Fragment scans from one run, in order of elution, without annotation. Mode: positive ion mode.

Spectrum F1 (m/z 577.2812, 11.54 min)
577.2836 100
549.2839 51
503.2469 41
550.2937 17
504.2521 16
406.2137 13
476.2265 12
551.2943 7
421.2414 6
488.2206 6
549.1700 4
461.1941 4
405.2292 3
389.1955 3
422.2524 3
462.2143 3
477.2134 3
575.5045 3
416.1950 3
489.2259 3
349.1429 3
575.4517 3
252.1131 3
459.1762 3
522.2595 2
281.0775 2
216.8951 2
447.1877 2

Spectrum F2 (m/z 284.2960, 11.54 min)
284.2992 100
261.8912 62
111.1165 20
280.9125 18
243.8841 15
240.8716 13
263.8924 13
233.8809 11
251.9253 11
84.0773 11
256.8455 11
279.9117 10
83.0876 7
181.1609 7
208.8935 7
245.8741 7
212.9045 7
217.8629 7
281.0456 6
281.9068 6
282.2764 6
238.8785 6
203.8970 6
236.8895 6
245.1125 6
230.8839 5
82.9430 5
115.9638 4

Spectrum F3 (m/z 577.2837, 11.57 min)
577.2796 100
549.2925 72
503.2474 55
550.2870 20
504.2471 15
575.5100 14
460.2238 12
389.1779 12
485.4876 11
549.2231 11
406.2076 10
434.2356 9
201.0542 9
447.1795 8
477.2285 8
505.2626 8
235.1701 7
475.2172 7
417.1876 7
474.1940 7
421.2480 7
549.8940 6
270.0865 6
289.0531 6
516.1221 6
185.8909 6
324.1484 6
349.1472 6

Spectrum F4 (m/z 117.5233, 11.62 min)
112.9495 100
76.9306 94

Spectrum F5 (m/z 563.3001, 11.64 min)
563.3041 100
447.2144 14
535.2720 6
433.1986 5
434.2438 4
536.2791 4
435.2503 4
535.3148 4
461.2356 3
519.2438 3
406.2103 3
434.2093 3
448.2166 2
462.2342 2
436.2620 2
391.1971 2
265.1418 2
420.2151 2
449.2284 1
288.8860 1
90.9755 1
184.8763 1
507.2738 1
463.2440 1
116.9718 1
434.6987 1
387.3828 1
413.8458 1

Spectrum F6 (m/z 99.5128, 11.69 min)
97.0085 100
88.0034 86

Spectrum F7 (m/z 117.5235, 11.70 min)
76.9309 100
106.0166 100
94.9416 95
76.0377 80

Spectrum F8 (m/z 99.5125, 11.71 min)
97.0102 100
88.0057 47
96.9730 38
97.8683 37
93.0023 35
74.9372 19

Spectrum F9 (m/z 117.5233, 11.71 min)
93.5113 100
115.7068 56
115.4199 41
115.6510 35

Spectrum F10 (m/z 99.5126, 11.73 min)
97.0104 100
79.0011 23
74.9376 11
87.9967 9

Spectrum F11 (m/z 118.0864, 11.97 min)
118.0880 100
94.9429 4

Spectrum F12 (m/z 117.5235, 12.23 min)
94.9413 100

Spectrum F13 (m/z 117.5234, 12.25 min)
102.9539 100
75.0562 96
94.9444 67

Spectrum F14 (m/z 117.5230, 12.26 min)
111.9850 100

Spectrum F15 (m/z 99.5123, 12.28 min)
97.0113 100
88.0011 44
98.0069 44
79.9984 33

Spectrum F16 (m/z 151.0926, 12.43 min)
133.0760 100
120.0242 88
124.0859 73
123.0913 55

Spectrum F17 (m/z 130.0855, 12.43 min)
120.0283 100
111.0205 85
97.0092 72
106.0156 56
130.0881 55
118.0094 35
110.9168 34
118.9675 28
103.0480 22
119.9795 20

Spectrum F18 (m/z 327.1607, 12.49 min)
327.1631 100
279.9074 50
261.8969 32
255.0688 28
233.8939 24
241.0541 23
243.8900 20
284.9099 19
285.1253 16
280.9038 15
90.9785 15
246.8909 15
158.9592 13
231.8667 13
235.8997 13
238.8803 13
226.1088 12
229.0480 12
281.9016 12
284.8288 12
302.9333 12
129.0752 12
287.9035 12
244.8882 11
269.9226 11
228.8979 9
258.8918 9
297.1287 9

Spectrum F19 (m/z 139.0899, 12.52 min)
139.0907 100
116.9687 93
122.0766 39
80.9510 33

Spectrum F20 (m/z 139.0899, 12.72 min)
139.0875 100
116.9704 81
78.9281 32
121.0755 30
126.9731 26
97.0732 25
110.0893 24
125.9724 21
80.9463 15

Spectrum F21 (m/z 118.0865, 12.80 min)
118.0841 100
76.9348 8

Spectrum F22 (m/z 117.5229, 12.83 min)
85.0405 100
92.9518 94
75.0632 74
111.0152 66

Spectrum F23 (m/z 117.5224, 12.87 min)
94.9442 100
76.9305 94

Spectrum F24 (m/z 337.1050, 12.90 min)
337.1088 100
133.9712 14
136.0823 13
229.0947 10
288.8570 10
162.9057 10
221.0665 9
335.2217 9
208.9102 8
213.0434 8
300.8110 7
80.9520 6
311.1592 6

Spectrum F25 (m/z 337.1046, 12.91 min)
337.1035 100
162.9041 17
297.1603 11
292.8862 9
289.8960 9
181.0915 8
303.3098 8
191.9076 8
335.3268 7
261.1044 6

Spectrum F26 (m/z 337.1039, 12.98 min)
337.1030 100
335.1878 15
294.3212 9
251.8574 7
308.8742 7
176.0510 7
283.2893 7
82.9416 6
184.8935 6
193.0501 6
268.8483 5
277.0568 5

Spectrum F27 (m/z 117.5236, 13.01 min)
94.9428 100

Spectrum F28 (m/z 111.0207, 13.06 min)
97.0112 100
106.0145 70
88.0036 53
98.0079 39
109.0181 31
111.0218 22
100.0154 16
107.0148 16
78.9992 13
107.1214 12
104.0752 11
101.9294 10
97.1267 9
96.9842 7
96.9726 6
106.0401 6

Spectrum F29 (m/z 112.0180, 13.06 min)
97.0098 100
106.0133 67
98.0073 38
107.0125 27
109.0191 25
88.0047 25
110.0159 13
78.9999 9
100.0159 9
89.0005 7
87.9233 4
99.0096 4
86.9446 3
87.9831 3
104.1014 3
90.9384 3
98.9759 3

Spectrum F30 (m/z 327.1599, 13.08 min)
327.1630 100
279.9087 46
203.0373 24
238.8802 20
261.9005 20
262.9012 20
158.9625 19
285.1053 17
251.9142 17
271.1003 17
220.8697 15
297.1164 15
266.0754 15
228.8911 14
256.8905 14
281.9067 14
209.9398 13
243.8784 13
192.8714 12
284.9117 12
253.9022 11
259.0971 11
303.9197 11
223.0838 11
229.0420 11
296.1382 11
171.0799 10
217.8872 10

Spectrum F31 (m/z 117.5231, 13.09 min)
94.9447 100
115.5250 76

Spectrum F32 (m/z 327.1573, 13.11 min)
261.8949 100
279.9060 73
271.0968 62
158.9647 60
284.9112 33
280.9099 30
233.8840 27
90.9751 26
239.0769 24
262.8996 21
245.8765 21
312.6678 21
281.8954 20
302.9214 19
228.8853 18
77.8842 17
183.8778 16
184.0972 16
262.0388 16
220.8717 16
210.8806 14
217.9130 14
251.9119 14
285.9101 14
259.0964 14
255.0619 13
230.9001 12
173.0172 12

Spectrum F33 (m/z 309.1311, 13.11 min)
309.1318 100
268.3053 15
90.9746 13
143.1059 9
266.0941 8
112.0775 8
151.1131 8
170.9420 7
109.0377 7
140.9024 7
140.9616 7
184.8894 6
192.1055 6
237.0976 5
307.1352 5
307.1809 5
167.0591 5
238.8849 5
264.8584 5
262.8627 3

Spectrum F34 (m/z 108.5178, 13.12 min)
98.0165 100
99.5119 83

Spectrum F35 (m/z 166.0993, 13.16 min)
166.0958 100
124.0843 76
83.0607 35
150.0700 32
109.0644 23
149.0223 22
80.9488 19
125.0716 16
125.1027 14
134.0614 14
126.0906 10

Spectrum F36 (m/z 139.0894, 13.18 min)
116.9722 100
111.0922 83
125.9573 69
98.0588 67
98.0735 40
121.0754 31

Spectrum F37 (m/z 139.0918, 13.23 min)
116.9718 100
82.9442 38
97.0747 31
115.9461 18

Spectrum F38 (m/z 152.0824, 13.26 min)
152.0842 100
135.0514 13
136.0776 13
124.0882 11
133.0749 11
111.0927 10
82.9457 9
134.0546 9
134.0706 6
109.0763 5

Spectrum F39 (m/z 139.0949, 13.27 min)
117.9767 100
80.0485 88
95.0687 71
98.0867 63
123.0607 63
116.9725 49
111.1013 35

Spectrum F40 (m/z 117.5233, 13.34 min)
117.9589 100
116.9709 85
117.9751 70
117.9245 35
116.0728 22
117.0657 17

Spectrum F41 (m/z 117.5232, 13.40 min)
76.9336 100

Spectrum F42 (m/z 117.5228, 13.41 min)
115.9655 100

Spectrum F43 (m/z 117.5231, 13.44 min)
74.9193 100

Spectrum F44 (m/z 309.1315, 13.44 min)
309.1300 100
82.9458 15
251.9049 11
293.2265 11
115.9631 10
249.2210 10
239.2384 9
214.9928 8
281.0241 8
205.1601 8
287.9171 8
138.9059 7
154.0201 7
284.9138 6
140.0679 6
90.9752 5

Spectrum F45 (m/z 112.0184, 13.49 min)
97.0108 100
88.0047 50
98.0076 43
106.0148 36
107.0098 26
109.0192 12
100.0101 8
103.8705 7
94.9455 6
110.0175 6
99.0074 6
98.0654 6
89.0020 5
108.9295 3

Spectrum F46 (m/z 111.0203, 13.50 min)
97.0098 100
106.0139 62
109.0182 25
88.0022 18
107.0124 12
89.0038 10
98.0052 8
111.0205 8
100.0136 7
97.1106 6

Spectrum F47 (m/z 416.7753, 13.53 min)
80.9481 100
248.8603 13
392.8765 12
190.9059 12
271.1215 12
190.0175 11
198.8762 11
109.0661 10
162.9043 10
307.1830 10
82.9422 9
104.0070 9
184.9013 8
368.8547 8
401.2414 8
326.0313 7
411.9707 7
196.9753 7
241.9457 7
247.8885 7
394.0276 7
415.0291 7
249.0913 6
415.2106 6
175.9208 5

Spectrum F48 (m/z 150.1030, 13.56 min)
150.0991 100
82.9434 27
122.9601 12
133.0761 10
137.1037 9
109.0702 8
80.9492 7

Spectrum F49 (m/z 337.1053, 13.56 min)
337.1055 100
268.8986 13
324.3219 12
213.8864 11
321.3141 10
184.8837 10
212.0860 9
296.7963 9
332.9848 8
115.9670 8
229.9308 8
335.1384 7
254.2432 7
190.9124 6
265.0858 6
294.6923 6
219.1767 6

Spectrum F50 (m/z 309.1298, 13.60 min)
309.1310 100
80.9462 21
180.0156 14
140.9074 13
142.1630 13
228.0333 13
250.1034 12
288.8517 12
232.1718 11
307.2166 10
90.9760 9
205.0823 6
263.2578 6

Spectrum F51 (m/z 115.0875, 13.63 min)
115.0852 100
102.9450 31
111.8798 26
112.1018 12

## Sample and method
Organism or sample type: Citrus sinensis
Acquired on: maXis 4G
Preparation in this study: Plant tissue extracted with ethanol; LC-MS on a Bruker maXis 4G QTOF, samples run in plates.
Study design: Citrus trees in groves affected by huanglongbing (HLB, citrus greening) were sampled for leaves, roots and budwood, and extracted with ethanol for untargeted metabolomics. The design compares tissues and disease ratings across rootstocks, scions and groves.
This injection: health: Non-Survivor; strain: Parson Brown; genotype: rootstock: Sour Orange; hlb disease rating: 3; material: Leaf
Project: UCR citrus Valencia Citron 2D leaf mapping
